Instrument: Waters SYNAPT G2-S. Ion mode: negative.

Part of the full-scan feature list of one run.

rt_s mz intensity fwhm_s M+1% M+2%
237 441.168 9.0e2 73 - -
237 497.097 7.2e2 17 - -
237 311.146 6.2e2 53 - -
237 247.097 5.9e2 23 - -
237 393.207 3.6e2 44 - -
242 237.111 1.5e3 23 - -
242 269.099 1.4e3 23 - -
242 467.144 1.4e3 23 - -
242 251.090 1.2e3 23 - -
242 151.923 3.6e2 85 - -
245 555.233 1.8e3 28 - -
245 217.143 1.8e3 28 - -
245 713.284 1.8e3 21 - -
245 187.132 1.7e3 23 - -
245 431.146 1.5e3 17 - -
245 343.080 1.4e3 25 - -
245 357.114 1.3e3 17 - -
245 541.254 1.2e3 12 - -
245 549.108 1.1e3 32 - -
245 181.085 1.1e3 21 - -
245 322.129 1.0e3 41 - -
245 427.115 1.0e3 25 - -
245 490.069 7.1e2 33 - -
245 348.143 6.1e2 40 - -
245 475.106 5.6e2 60 - -
245 295.149 5.3e2 40 - -
250 431.185 1.3e3 45 - -
250 309.129 1.2e3 32 - -
250 248.958 5.1e2 57 - -
250 295.113 4.4e2 77 - -
250 311.109 2.6e2 20 - -
253 419.125 1.6e3 17 - -
253 378.188 1.4e3 20 - -
253 527.098 9.1e2 32 53 -
253 549.089 8.0e2 28 - -
253 325.059 7.6e2 17 - -
253 101.024 6.4e2 28 - -
253 595.082 5.8e2 25 - -
253 459.180 2.6e2 68 - -
258 455.101 1.8e3 37 - -
